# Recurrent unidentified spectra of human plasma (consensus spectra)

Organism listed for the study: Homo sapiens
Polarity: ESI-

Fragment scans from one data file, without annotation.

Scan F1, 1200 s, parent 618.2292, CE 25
peak 618.2279 10, peak 610.2217 4, peak 609.7246 12, peak 609.2234 20, peak 608.2355 4, peak 600.7186 3, peak 600.2170 5, peak 512.2103 5, peak 494.2002 19, peak 480.1971 4, peak 479.1933 15, peak 467.1492 3, peak 433.1526 2, peak 398.1900 5, peak 398.1635 3, peak 397.1839 48, peak 381.1641 4, peak 380.1574 33, peak 368.1616 3, peak 284.1452 10, peak 283.1414 100, peak 265.1309 8, peak 187.0073 2, peak 184.0731 3, peak 164.0720 4

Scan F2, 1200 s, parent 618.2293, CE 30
peak 609.2285 3, peak 608.2353 4, peak 512.2109 5, peak 494.2002 4, peak 480.1971 5, peak 479.1933 18, peak 398.1648 6, peak 397.1840 28, peak 380.1575 11, peak 368.1616 2, peak 284.1450 11, peak 283.1415 100, peak 266.1342 2, peak 265.1310 21, peak 211.0365 2, peak 185.0574 3, peak 184.0734 4, peak 167.0468 4, peak 164.0722 6, peak 128.0360 4, peak 127.0520 3, peak 114.0203 2, peak 96.0098 4

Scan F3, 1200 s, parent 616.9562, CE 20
peak 536.9977 12, peak 458.0441 11, peak 457.0410 100, peak 456.0460 2, peak 428.9404 3, peak 378.0874 2, peak 377.0843 21, peak 348.9837 16, peak 187.0071 25

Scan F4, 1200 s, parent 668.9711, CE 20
peak 600.9820 8, peak 521.0251 7, peak 459.9768 9, peak 458.9734 100, peak 412.9678 9, peak 398.0057 3, peak 397.0029 20, peak 380.0197 2, peak 379.0168 28, peak 254.9943 2, peak 189.0025 3, peak 188.0106 5, peak 187.0070 65

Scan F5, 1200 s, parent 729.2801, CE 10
peak 397.0025 3, peak 188.0099 4, peak 187.0062 100

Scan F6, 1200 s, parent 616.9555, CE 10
peak 616.9538 20, peak 537.9999 12, peak 536.9970 100, peak 536.0017 2, peak 457.0403 10, peak 428.9396 10, peak 397.0020 3, peak 187.0064 18

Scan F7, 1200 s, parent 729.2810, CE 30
peak 188.0109 5, peak 187.0073 100, peak 107.0506 3

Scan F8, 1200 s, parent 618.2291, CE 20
peak 618.2280 100, peak 610.2248 12, peak 609.7242 41, peak 609.2230 64, peak 608.2344 2, peak 601.2173 3, peak 600.7176 7, peak 600.2177 12, peak 495.2008 2, peak 494.2000 22, peak 480.1937 2, peak 479.1929 7, peak 467.1494 3, peak 398.1670 4, peak 397.1839 25, peak 381.1615 5, peak 381.1386 5, peak 380.1574 43, peak 368.1618 2, peak 284.1445 6, peak 283.1413 57, peak 213.0881 2, peak 187.0074 4

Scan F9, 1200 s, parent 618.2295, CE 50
peak 479.1936 11, peak 311.1406 5, peak 284.1457 6, peak 283.1418 50, peak 270.1254 4, peak 266.1349 11, peak 265.1312 100, peak 256.0946 6, peak 250.1242 5, peak 238.0840 16, peak 194.0942 5, peak 186.0566 5, peak 185.0576 9, peak 184.0736 31, peak 167.0471 23, peak 166.0630 19, peak 164.0725 21, peak 154.0994 6, peak 147.0460 8, peak 141.0678 7, peak 137.0729 33, peak 128.0362 30, peak 127.0522 54, peak 124.0413 9, peak 114.0206 11, peak 113.0365 7, peak 96.0101 19, peak 70.0308 4

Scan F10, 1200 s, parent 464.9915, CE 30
peak 305.0034 5, peak 188.0104 6, peak 187.0068 100, peak 113.0241 2, peak 74.0250 2

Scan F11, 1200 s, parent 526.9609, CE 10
peak 526.9597 50, peak 460.0366 2, peak 459.9758 12, peak 458.9727 100, peak 447.0858 10, peak 397.0023 9, peak 390.9688 7, peak 367.1288 4, peak 338.8935 3, peak 317.9673 5, peak 316.9639 80, peak 254.9934 9, peak 187.0063 34

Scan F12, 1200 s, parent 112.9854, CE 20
peak 112.9853 5, peak 68.9955 100

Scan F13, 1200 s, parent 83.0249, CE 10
peak 83.0248 100, peak 68.0013 1

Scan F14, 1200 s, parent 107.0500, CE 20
peak 107.0499 100, peak 106.0424 2

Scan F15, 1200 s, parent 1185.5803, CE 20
peak 426.1519 8, peak 329.1547 5, peak 328.1511 100, peak 311.1240 2, peak 310.1405 3, peak 229.0825 2, peak 132.0297 4

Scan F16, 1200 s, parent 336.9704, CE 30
peak 208.0156 9, peak 207.0121 100, peak 96.9695 2

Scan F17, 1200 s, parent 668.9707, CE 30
peak 521.0257 7, peak 458.9733 8, peak 441.0688 5, peak 412.9682 11, peak 397.0029 3, peak 380.0199 5, peak 379.0167 58, peak 333.0113 7, peak 299.0600 7, peak 270.9594 5, peak 188.0106 5, peak 187.0070 100

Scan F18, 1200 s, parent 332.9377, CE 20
peak 287.9964 3, peak 244.0065 5, peak 208.9904 5, peak 188.0105 5, peak 187.0069 100

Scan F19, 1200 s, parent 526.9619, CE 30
peak 458.9737 4, peak 412.9680 3, peak 380.0202 4, peak 379.0168 29, peak 367.1295 4, peak 333.0112 3, peak 316.9647 9, peak 299.0603 3, peak 270.9595 5, peak 237.0083 6, peak 188.0107 5, peak 187.0071 100, peak 113.0246 2

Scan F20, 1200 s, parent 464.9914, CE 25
peak 397.0029 11, peak 305.0035 8, peak 188.0105 5, peak 187.0069 100, peak 113.0243 3

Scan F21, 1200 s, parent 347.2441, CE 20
peak 347.2435 100, peak 259.1448 2, peak 187.0065 1

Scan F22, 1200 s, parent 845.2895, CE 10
peak 188.0104 4, peak 187.0069 100

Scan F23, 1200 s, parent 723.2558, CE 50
peak 188.0099 6, peak 187.0066 100, peak 111.0081 5, peak 108.0529 3, peak 107.0496 39, peak 80.9646 4, peak 79.9567 13

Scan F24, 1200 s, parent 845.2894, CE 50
peak 298.9909 4, peak 188.0107 4, peak 187.0069 100, peak 108.0532 2, peak 107.0500 60, peak 80.9650 6, peak 79.9572 18

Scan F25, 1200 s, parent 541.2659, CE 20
peak 541.2647 100, peak 187.0067 2

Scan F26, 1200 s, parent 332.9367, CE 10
peak 332.9382 3, peak 287.9955 6, peak 252.9795 5, peak 188.0098 5, peak 187.0062 100

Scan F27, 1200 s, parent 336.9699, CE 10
peak 336.9694 100, peak 208.0150 2, peak 207.0117 23, peak 88.9875 1

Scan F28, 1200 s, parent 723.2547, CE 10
peak 535.2381 5, peak 397.0019 4, peak 188.0093 5, peak 187.0061 100

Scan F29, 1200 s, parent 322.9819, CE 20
peak 228.9950 29, peak 188.0103 6, peak 187.0070 100, peak 175.0974 4

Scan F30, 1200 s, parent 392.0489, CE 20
peak 313.0924 2, peak 217.0174 9, peak 188.0104 6, peak 187.0070 100

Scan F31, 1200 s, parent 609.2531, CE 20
peak 609.2527 4, peak 564.2503 21, peak 563.2465 100, peak 542.2671 4, peak 541.2643 24, peak 398.9988 10, peak 398.0070 3, peak 397.0018 7, peak 360.9901 2, peak 253.1334 5, peak 189.0016 4, peak 188.0092 2, peak 187.0061 37, peak 173.0078 2, peak 111.0079 8

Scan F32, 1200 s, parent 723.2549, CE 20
peak 535.2400 2, peak 397.0024 11, peak 188.0095 6, peak 187.0060 100, peak 111.0077 4

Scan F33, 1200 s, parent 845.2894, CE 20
peak 188.0102 4, peak 187.0068 100

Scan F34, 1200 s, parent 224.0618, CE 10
peak 224.0614 100, peak 223.1337 1, peak 223.0969 1

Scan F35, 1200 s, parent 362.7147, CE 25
peak 362.7139 100, peak 333.2081 1, peak 332.1951 3, peak 300.8748 1, peak 288.8741 1, peak 283.0823 2, peak 283.0283 1, peak 282.0372 1, peak 257.1285 1, peak 235.8972 2, peak 202.9286 2, peak 190.0052 1, peak 189.0023 14, peak 188.0100 8, peak 187.0065 19, peak 174.9554 2, peak 172.9762 2, peak 164.9264 1, peak 158.9778 1, peak 158.9385 2, peak 152.9941 1, peak 152.9775 1, peak 126.9044 13, peak 114.9483 1, peak 113.0236 1, peak 108.9922 1, peak 107.0495 1, peak 65.0026 2

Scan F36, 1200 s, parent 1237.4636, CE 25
peak 838.2897 19, peak 821.2810 31, peak 820.2780 100, peak 724.2570 14, peak 723.2625 34, peak 707.2384 11, peak 706.2353 51, peak 626.2459 13, peak 610.2106 9, peak 609.2381 13, peak 608.2353 61, peak 592.1998 10, peak 590.2242 13, peak 512.2104 15, peak 497.2034 10, peak 494.2004 9, peak 480.1974 16, peak 479.1929 100, peak 398.1663 22, peak 397.1836 23, peak 397.0028 15, peak 380.1572 18, peak 283.1410 46, peak 256.0934 8, peak 211.0357 12, peak 187.0068 29, peak 185.0565 8, peak 128.0352 15

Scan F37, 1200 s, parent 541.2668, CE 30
peak 541.2649 97, peak 364.0063 3, peak 352.9789 3, peak 336.9142 6, peak 258.9369 4, peak 251.0016 4, peak 189.0029 9, peak 188.0106 8, peak 187.0070 100, peak 113.0242 3, peak 107.0502 2

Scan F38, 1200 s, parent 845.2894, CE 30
peak 407.0487 2, peak 188.0104 4, peak 187.0068 100, peak 107.0501 5

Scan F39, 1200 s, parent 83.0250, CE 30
peak 83.0249 100, peak 68.0015 42

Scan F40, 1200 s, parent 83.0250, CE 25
peak 83.0249 100, peak 68.0015 20

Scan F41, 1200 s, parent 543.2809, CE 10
peak 543.2798 100, peak 543.1474 1, peak 542.2675 3

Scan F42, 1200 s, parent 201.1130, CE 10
peak 201.1127 100, peak 139.1124 6, peak 89.0240 1

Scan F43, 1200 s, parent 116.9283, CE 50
peak 116.9283 4, peak 99.9255 100

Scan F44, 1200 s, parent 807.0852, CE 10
peak 398.0055 8, peak 397.0024 100, peak 187.0064 6

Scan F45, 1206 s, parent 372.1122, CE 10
peak 372.1116 100, peak 304.9134 5, peak 235.9254 2

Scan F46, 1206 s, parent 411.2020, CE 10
peak 411.2011 100, peak 365.1942 3, peak 343.2122 3

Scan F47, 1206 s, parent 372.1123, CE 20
peak 372.1117 100, peak 304.9134 4, peak 292.1551 3, peak 235.9254 1, peak 174.9556 3, peak 145.9300 1

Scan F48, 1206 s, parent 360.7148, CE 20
peak 360.7141 100, peak 291.8830 2, peak 281.0339 1, peak 247.8929 2, peak 203.9031 1, peak 187.0062 11, peak 157.0112 4, peak 126.9040 1, peak 113.0234 1, peak 89.0235 1

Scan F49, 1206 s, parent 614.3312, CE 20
peak 614.3298 3, peak 555.3124 18, peak 554.3093 100, peak 483.2359 11, peak 329.2330 6, peak 187.0066 3

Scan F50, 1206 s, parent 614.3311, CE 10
peak 614.3302 100, peak 555.3125 11, peak 554.3091 68, peak 483.2362 6, peak 187.0061 5

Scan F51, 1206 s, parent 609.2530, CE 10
peak 609.2520 100, peak 564.2509 6, peak 563.2468 37, peak 541.2659 1, peak 533.2364 7
